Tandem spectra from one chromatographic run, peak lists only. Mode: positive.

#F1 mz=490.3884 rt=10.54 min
122.0928 38
123.0992 39
174.1275 32
175.1129 56
202.1250 59
203.1036 55
219.9903 42
248.1293 99
263.1098 47
264.1122 37
266.1373 263
374.2328 30
375.2351 85
376.2337 39
486.3609 50
487.3030 35
487.3591 999
488.3615 504

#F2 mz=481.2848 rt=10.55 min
53.0267 31
121.1008 66
134.0958 41
148.1110 159
149.0956 76
149.1185 34
150.0877 46
166.1233 91
167.1046 94
176.1071 166
194.1195 114
195.1205 36
204.1001 68
222.1126 999
223.1160 93
240.1230 259
241.1275 89
334.2379 47
352.2493 78
353.2532 35
464.3773 37
481.2814 921

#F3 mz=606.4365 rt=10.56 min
146.1155 108
151.1195 44
189.1262 81
190.1246 115
191.1305 48
199.1240 55
217.1208 129
218.1218 88
234.1500 54
235.1315 60
258.1476 178
276.1583 139
277.1608 62
322.1649 165
323.1654 74
324.1767 50
336.1798 99
364.1759 54
382.1956 68
434.2951 114
447.1637 66
606.4352 999

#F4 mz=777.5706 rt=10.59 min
121.1016 85
126.0247 93
184.0728 665
185.0739 121
244.1688 95
337.1071 125
374.2506 87
391.2857 99
398.2983 91
481.2380 73
486.3522 136
491.3346 89
509.3489 60
590.3093 88
591.5677 120
592.5612 104
719.4911 114
774.5014 96
774.6261 85
775.5214 81
775.6246 73
777.5715 999

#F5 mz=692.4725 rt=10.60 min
184.0733 103
193.0447 99
211.0578 74
228.0900 131
250.1406 75
274.1674 115
301.1396 74
302.1553 97
312.2111 153
346.1989 116
370.1758 69
413.2559 88
450.2971 81
498.3420 119
520.3274 172
549.4757 94
632.4462 224
633.4533 123
684.9279 69
689.5125 103
690.5157 164
692.4703 999

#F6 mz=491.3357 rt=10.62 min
157.0917 26
182.1848 38
249.1589 38
307.2236 41
318.8021 32
379.2074 55
380.2139 64
433.2609 29
488.3674 25
488.8512 25
489.3786 67
489.4284 60
489.8081 34
491.3326 999

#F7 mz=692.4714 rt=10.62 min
101.0602 54
140.0188 55
182.0817 65
210.0780 56
211.0551 80
340.2103 61
360.3229 58
413.2543 60
414.2808 67
498.3416 64
520.3239 143
521.3210 64
580.3425 81
581.3414 50
607.4260 52
632.4493 306
633.4496 53
662.4933 49
689.4469 59
689.5145 249
690.5202 307
692.4716 999

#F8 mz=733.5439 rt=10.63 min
127.0695 59
184.0774 47
202.1665 60
311.2500 44
339.0829 57
384.2764 45
391.2837 41
393.2960 60
394.3282 47
395.3232 45
397.2472 64
399.2176 42
401.2833 41
407.3124 44
572.4065 38
729.5884 52
730.5942 63
733.5422 999

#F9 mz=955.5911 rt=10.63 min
603.3358 66
615.5773 62
617.3981 87
659.4644 63
843.6517 57
927.6049 92
928.5882 70
951.1945 85
951.6167 70
952.5499 62
953.5347 62
955.5869 999

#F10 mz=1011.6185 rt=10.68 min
116.0772 27
184.0722 32
204.1593 28
205.1124 28
219.1754 46
269.1506 28
321.1346 26
361.1550 27
377.1959 19
415.1763 21
435.2362 33
487.1898 17
488.2098 32
654.2475 29
734.4339 30
766.3743 20
821.4456 19
843.6727 20
996.7338 19
1007.6576 32
1009.6016 36
1011.6138 999

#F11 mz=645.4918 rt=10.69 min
243.1009 54
307.2976 184
308.2998 37
311.2535 50
312.3251 262
327.1822 54
333.1676 38
338.3425 63
341.1925 49
642.3511 37
643.3777 36
643.4526 104
643.4952 67
645.4919 999

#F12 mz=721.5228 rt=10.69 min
184.0740 63
275.1293 61
321.1333 62
333.1604 50
337.1067 61
351.1081 70
360.3328 82
382.3050 48
608.3643 54
659.4411 98
663.4920 73
710.9662 68
717.5281 53
719.4692 230
719.5654 117
719.9966 47
721.5189 999

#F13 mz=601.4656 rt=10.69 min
216.1384 32
216.1781 39
265.2542 30
276.1559 41
283.3032 39
322.1630 45
333.1734 32
397.1758 39
445.3349 44
487.3533 39
598.5119 38
599.4191 34
601.4617 999

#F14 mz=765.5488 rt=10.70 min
171.1358 104
177.1111 51
184.0706 160
241.0864 68
242.1220 66
265.1087 76
281.1003 53
283.1210 73
287.0894 61
310.1516 66
333.1723 48
406.1878 89
578.5587 85
580.5813 53
591.3872 64
593.3243 60
633.4284 44
645.4305 46
761.5312 50
762.4723 72
763.4579 51
765.5455 999

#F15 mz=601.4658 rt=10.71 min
113.9253 30
135.0811 30
175.1080 21
177.1133 27
254.2432 31
258.1461 21
265.2568 24
304.1412 32
322.1666 32
337.0895 20
337.1310 24
355.1601 20
365.1349 20
385.2297 29
388.2883 35
434.2896 20
578.4200 32
585.6218 29
598.5974 19
599.4137 47
599.4490 42
601.4633 999

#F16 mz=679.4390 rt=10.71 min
177.0883 59
193.0858 158
205.0889 90
207.1032 61
219.0665 58
220.0691 67
221.0842 123
233.0841 95
237.0776 60
238.0788 57
239.0911 205
279.0877 103
280.0860 62
338.3423 228
339.3419 93
449.2144 51
565.2940 55
567.3064 90
617.4027 59
677.4257 544
677.4949 999
679.4384 570

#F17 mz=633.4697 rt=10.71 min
155.0685 34
156.0775 32
230.1092 36
243.1156 29
247.1300 47
295.2669 49
299.1756 40
319.1402 41
324.2375 44
381.2981 31
407.1597 40
521.3038 39
522.3083 48
577.4674 38
631.1126 45
633.4666 999

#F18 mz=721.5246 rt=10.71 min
184.0754 117
236.2015 61
245.2328 56
321.1265 43
333.1650 57
403.2472 55
502.3017 56
546.2975 40
547.3129 54
660.4667 46
707.0422 61
718.4470 44
718.5497 56
719.4725 140
721.5209 999

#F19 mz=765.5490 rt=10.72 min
170.0924 71
184.0731 65
241.0857 58
265.1073 82
283.1303 160
577.5449 48
592.3094 47
704.4472 54
761.4838 62
761.5750 111
762.5120 81
763.4576 114
763.5670 49
763.6140 81
765.5424 999

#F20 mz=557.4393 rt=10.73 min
131.0913 24
243.9512 24
311.2931 23
318.1531 25
399.3116 27
419.2375 37
539.4136 16
555.3708 30
557.4394 999

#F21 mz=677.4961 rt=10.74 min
147.0847 47
159.0818 31
193.0821 65
200.0905 41
205.0836 39
221.0836 37
233.0826 51
237.0728 47
239.0919 77
240.0899 63
279.0872 57
292.3623 33
442.3013 35
449.2127 37
507.2969 34
562.3404 36
617.3976 44
619.3998 37
673.5516 34
674.4568 62
675.4741 91
677.4953 999

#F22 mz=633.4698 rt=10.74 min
171.0625 34
243.1194 43
251.1397 25
514.3967 26
587.3375 23
614.4551 38
630.4698 26
631.4432 137
633.4683 999

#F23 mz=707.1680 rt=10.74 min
184.0720 50
225.0420 63
266.9955 61
268.9960 51
300.0591 89
341.0180 63
355.0671 95
356.0628 136
357.0709 61
358.0641 71
359.0264 59
371.0979 90
372.1021 87
373.1011 168
374.0958 124
430.0941 56
446.1198 53
447.1220 59
593.4103 43
703.4979 42
705.2153 45
707.1688 999

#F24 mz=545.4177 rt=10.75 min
120.9987 95
293.1394 55
339.3362 54
381.3017 52
419.2755 69
543.4005 124
543.5284 70
543.5773 54
545.4163 999

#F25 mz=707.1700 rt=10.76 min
184.0742 53
224.0629 59
225.0576 46
268.0006 44
281.0575 54
298.0884 44
300.0566 48
301.0637 36
337.1026 35
355.0669 40
356.0672 67
358.0667 33
359.0283 53
360.0309 35
371.1023 62
372.1124 61
373.1012 81
374.0972 49
446.1173 51
447.1157 45
448.1204 36
707.1671 999

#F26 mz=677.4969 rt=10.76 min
156.0797 31
171.0653 25
193.0854 53
199.1632 25
215.0712 20
221.0864 35
237.0728 46
239.0922 98
240.0964 28
257.0987 34
294.1291 19
335.2164 60
336.2211 23
421.2553 35
478.3378 26
507.2997 21
552.3492 20
617.4031 19
674.4561 185
675.4626 90
675.5737 19
677.4942 999

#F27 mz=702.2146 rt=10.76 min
149.0444 205
207.0302 156
223.0617 608
267.0001 351
281.0475 273
285.0081 368
297.0861 215
299.0604 999
300.0655 254
341.0166 290
355.0695 472
356.0693 204
357.0714 218
359.0269 198
371.1017 929
372.1005 368
373.1003 208
429.0854 657
445.1183 956
446.1206 388
519.1316 223
702.2171 184

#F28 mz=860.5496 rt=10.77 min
149.0596 124
163.1113 127
267.1202 108
378.1844 95
415.1755 744
416.1770 348
471.2374 715
472.2398 332
527.2997 999
528.3030 327
581.2325 129
619.2889 93
637.2951 253
675.3514 148
693.3589 521
694.3658 298
731.4136 248
732.4166 157
749.4224 495
750.4279 267
858.5345 118
860.5464 345

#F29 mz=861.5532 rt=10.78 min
149.0586 127
163.1112 260
267.1229 130
415.1755 799
416.1786 268
471.2365 825
472.2394 297
527.2991 999
528.3021 394
529.3032 97
563.2284 129
583.3619 115
637.2983 310
638.3040 176
675.3496 196
693.3613 583
694.3649 240
731.4157 220
732.4234 128
749.4256 545
750.4276 355
861.5497 146

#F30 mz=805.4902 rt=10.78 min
149.0579 239
163.1111 428
184.0733 708
267.1208 211
415.1732 915
416.1753 303
417.1775 130
471.2362 806
472.2418 140
527.2975 999
528.3021 276
563.2280 125
581.2358 188
582.2412 164
620.2870 160
637.2958 445
638.3058 272
675.3507 201
693.3578 529
694.3625 197
731.4144 310
732.4046 125

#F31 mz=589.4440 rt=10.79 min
111.0413 27
121.0667 30
167.0679 32
177.0555 37
195.0638 88
199.0945 32
211.0561 26
213.0750 140
215.0909 29
287.1518 32
288.1463 27
310.3116 46
399.2776 48
421.2567 38
479.2622 42
480.2625 28
481.2751 55
511.4022 36
512.3986 30
533.3846 29
586.8609 27
589.4437 999

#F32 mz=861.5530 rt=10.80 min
149.0593 136
163.1122 156
219.1742 122
415.1747 760
416.1790 236
471.2378 999
472.2409 229
527.2988 852
528.3040 247
563.2244 144
619.2963 90
637.2994 261
638.3079 90
675.3521 186
676.3507 96
693.3619 470
694.3632 160
731.4141 261
732.4199 94
749.4213 400
750.4255 243
861.5562 190

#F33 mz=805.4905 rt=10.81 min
163.1114 185
166.0599 74
184.0736 999
185.0764 94
267.1228 83
415.1750 482
416.1746 145
471.2372 307
527.3014 320
528.3034 208
619.2886 74
620.2969 107
633.3505 81
637.2993 241
638.3002 86
693.3625 206
694.3663 91
731.4204 195
745.4818 72
749.4304 108
750.4213 123
805.5000 201

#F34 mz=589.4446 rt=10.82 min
111.0408 29
127.0393 22
151.0378 18
155.0688 18
156.0732 25
165.0535 24
166.0966 20
167.0678 23
177.0539 24
186.0839 18
193.0520 19
195.0630 24
211.0623 26
213.0747 30
337.1543 18
367.1354 23
399.2776 16
419.2454 31
463.2992 26
479.2623 59
587.4655 24
589.4436 999

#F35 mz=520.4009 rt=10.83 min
149.0986 86
163.1143 64
181.1227 35
190.1261 42
191.1071 105
201.0933 33
208.1320 36
209.1158 44
232.1344 70
250.1428 268
251.1488 50
252.1498 59
278.1374 171
279.1413 31
296.1503 84
297.1481 28
363.2709 35
408.2749 80
409.2778 28
518.1094 53
518.3674 44
520.3993 999

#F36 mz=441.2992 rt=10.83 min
421.3616 34
423.3873 30
425.2615 42
438.3112 30
441.2988 999

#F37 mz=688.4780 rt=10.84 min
187.0781 109
205.0848 309
223.0972 92
233.0797 334
251.0918 999
252.0932 129
269.1031 513
308.1458 69
325.1642 66
403.2069 63
459.2723 106
516.3336 63
519.2935 217
571.3937 101
576.3500 72
579.3127 72
628.4516 84
629.4581 72
631.4197 291
632.4259 118
686.4600 246
688.4772 728

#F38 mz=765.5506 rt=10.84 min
184.0716 49
193.1359 37
263.0825 34
277.1503 34
335.1691 28
362.2082 37
379.2170 31
389.7436 40
399.3190 45
408.2465 29
413.2600 46
430.2962 46
520.3656 36
593.4126 24
679.4340 27
761.4359 34
761.5724 28
763.5726 27
765.5471 999

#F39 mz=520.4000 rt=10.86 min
121.0663 72
121.0990 69
147.1186 66
149.0958 123
169.1315 72
171.0717 69
190.1211 95
191.1086 136
208.1310 51
210.1854 50
232.1335 83
250.1453 338
251.1467 75
271.1507 136
278.1352 88
397.2958 160
408.2802 62
437.2468 66
477.2971 62
517.3663 56
518.1112 71
520.3981 999

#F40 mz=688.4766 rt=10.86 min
159.0793 94
177.0882 101
187.0750 201
189.0895 132
205.0857 256
215.0712 91
223.0969 194
233.0812 523
251.0906 999
252.0938 122
269.1027 619
270.1044 122
325.1632 145
459.2718 156
516.3267 107
519.2922 149
571.3961 116
628.4542 135
631.4171 364
632.4222 116
686.4596 228
688.4752 731

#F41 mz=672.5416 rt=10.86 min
165.0911 217
177.0884 234
208.1331 319
215.0710 185
233.0831 441
247.2057 200
250.1458 212
251.0897 500
252.0961 197
269.1022 923
270.1059 266
293.1702 295
294.1367 180
325.1626 867
326.1721 370
367.1790 229
421.2579 178
529.3681 404
655.5143 646
656.5191 178
670.4865 382
672.5387 999

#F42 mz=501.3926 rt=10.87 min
167.0352 95
241.1055 45
249.1036 74
289.1324 44
375.2430 43
393.2390 42
441.3013 140
499.3629 75
499.8198 52
501.3917 999

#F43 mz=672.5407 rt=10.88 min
133.0638 131
133.0838 230
147.0801 124
187.0844 191
191.1070 146
233.0829 169
250.1406 170
251.0931 310
252.0958 129
269.1004 260
293.1700 203
294.1341 274
311.1099 148
325.1645 453
326.1747 213
382.2206 143
421.2573 199
529.3731 170
610.4608 174
655.5075 151
669.4206 184
672.5408 999

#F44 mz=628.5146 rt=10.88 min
111.0398 131
121.0610 131
133.0865 129
155.0674 166
165.0849 191
214.1598 118
221.1431 122
231.2063 134
243.1219 155
272.6958 143
291.2347 198
374.1582 131
395.2400 152
431.2430 150
432.2355 168
485.3463 969
486.3511 145
487.3489 113
611.4794 238
626.3016 113
626.3839 134
628.5109 999

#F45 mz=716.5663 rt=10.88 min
123.0815 207
133.0839 291
184.0735 351
275.1315 190
325.1741 180
326.1024 207
337.1300 210
381.2989 174
381.3400 264
391.2872 167
495.2295 197
518.2704 237
533.2690 378
574.4030 194
606.3209 234
607.3464 768
608.3530 230
611.4628 247
699.5464 247
713.4614 438
714.5067 197
716.5620 999

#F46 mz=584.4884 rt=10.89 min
151.0762 333
161.0571 124
165.0962 162
179.0701 520
180.0996 103
197.0797 436
199.0942 120
207.0646 348
225.0755 999
281.1375 563
282.1447 270
315.1770 207
337.2057 104
355.2148 130
411.2729 360
441.3200 392
442.3173 232
567.4650 183
568.4510 130
581.3799 136
582.3820 104
584.4910 127

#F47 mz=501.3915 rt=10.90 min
125.0253 51
167.0311 50
228.1351 55
243.1217 41
249.1414 56
262.1235 52
393.2007 39
414.3656 56
441.2961 51
441.3383 37
455.2781 55
461.3456 38
499.2771 60
499.3143 73
501.3904 999

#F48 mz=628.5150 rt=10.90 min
158.9791 263
165.0891 448
166.0934 234
208.8866 251
225.0844 284
239.0540 189
243.1196 411
243.1755 234
305.1751 189
308.2539 226
335.2526 197
341.3583 197
404.2450 399
432.2324 448
485.3460 999
486.3514 547
500.3793 206
571.4961 247
611.4955 386
613.5145 333
626.4570 300
628.5168 818

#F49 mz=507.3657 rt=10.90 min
147.0497 61
326.8312 40
335.2216 81
347.3174 79
396.2728 61
441.2919 78
443.3062 61
483.8154 42
485.8090 44
491.4398 45
503.8228 103
505.3492 397
507.3653 999

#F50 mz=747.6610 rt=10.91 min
184.0730 64
189.1218 73
244.1391 65
270.1501 91
291.2712 51
333.1732 55
361.2074 51
406.3327 452
407.3336 143
408.3497 106
465.4154 59
466.4137 59
493.2736 86
561.3857 73
580.3707 51
709.3750 71
720.1757 76
745.4274 84
745.4882 61
747.6579 999

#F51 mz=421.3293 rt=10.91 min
121.0273 69
127.1450 67
149.0240 999
150.0263 118
275.1634 124
283.2645 63
419.1382 50
419.1795 50
419.2701 89
419.3805 69
421.3304 661

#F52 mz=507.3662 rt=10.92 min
306.2181 48
324.8254 58
332.8084 64
337.1065 37
395.2467 87
426.7998 39
449.7925 48
467.8080 55
485.8395 37
505.2749 40
505.3483 175
507.3651 999

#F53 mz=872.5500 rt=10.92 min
95.0873 61
117.0909 62
169.1213 62
187.8631 63
292.1742 78
326.1729 152
344.1837 109
345.1896 87
372.1865 125
391.1910 81
580.3546 91
605.4036 63
619.4503 68
692.4844 64
700.4104 104
702.3969 70
752.5123 73
812.5399 83
813.5375 111
814.5614 99
869.5839 105
872.5487 999

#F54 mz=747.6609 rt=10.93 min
116.0714 100
151.1458 74
165.1158 88
233.0776 74
291.2723 57
292.2695 57
299.0658 86
308.2901 88
333.1635 94
343.1969 56
368.2348 86
389.2085 63
406.3317 491
407.3360 187
415.1840 81
465.4022 126
577.5036 59
605.4010 144
709.3585 86
745.4918 103
745.5720 73
747.6579 999

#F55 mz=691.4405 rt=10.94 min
177.0920 67
189.0945 71
205.0853 221
206.0883 63
223.0953 74
233.0811 264
251.0919 845
252.0938 97
262.1440 72
269.1019 62
308.1492 90
325.1686 72
407.1689 71
516.3265 103
628.4502 70
629.4611 74
631.4182 165
632.4393 72
633.4482 69
688.4727 634
689.4798 521
691.4371 999

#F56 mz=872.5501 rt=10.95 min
298.1799 58
326.1759 80
327.1807 91
344.1870 71
354.1747 54
372.1796 121
373.1914 74
390.1907 223
391.1982 51
408.2028 52
446.2555 45
605.3880 47
640.3853 49
700.4006 54
752.5007 70
753.5220 80
760.4148 77
812.5293 176
813.5434 130
815.5654 45
869.5767 58
872.5491 999

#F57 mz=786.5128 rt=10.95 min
184.0732 166
272.1671 75
273.1492 45
300.1604 109
318.1705 107
323.1616 82
346.1682 192
347.1676 96
364.1783 89
417.2755 44
442.2171 42
531.2925 54
614.3681 138
615.3979 46
666.4708 59
667.4617 43
674.3878 60
706.5269 43
726.4922 205
727.5103 107
728.5263 89
786.5131 999

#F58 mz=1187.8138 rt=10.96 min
602.4381 56
603.4493 50
605.4024 999
606.4059 474
607.4136 124
608.4152 44

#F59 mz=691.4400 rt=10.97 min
189.0887 58
200.0950 47
205.0845 179
216.0990 51
233.0808 248
234.1455 55
251.0918 389
252.0949 123
262.1484 46
269.1003 101
290.1373 55
325.1625 51
407.1667 52
516.3301 72
519.2909 45
571.3879 55
628.4575 110
629.4491 77
632.4457 54
688.4761 503
689.4786 523
691.4386 999

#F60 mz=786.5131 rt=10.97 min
184.0744 50
254.1510 57
272.1653 53
273.1521 27
282.1455 51
300.1595 51
318.1720 60
328.1528 61
346.1639 159
347.1703 57
364.1726 45
420.2346 29
531.3032 28
554.3469 44
614.3687 40
666.4702 49
667.4698 28
674.3884 41
726.4913 121
727.5064 78
784.5400 35
786.5123 999

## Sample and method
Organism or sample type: Tunicata
Mass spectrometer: Bruker Maxis qTOF
Preparation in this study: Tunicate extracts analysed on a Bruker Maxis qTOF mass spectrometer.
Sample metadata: setting: South Africa marine collection; material: tunicate extract; method: Bruker Maxis qTOF
Project: South African Tunicate Collection
MassIVE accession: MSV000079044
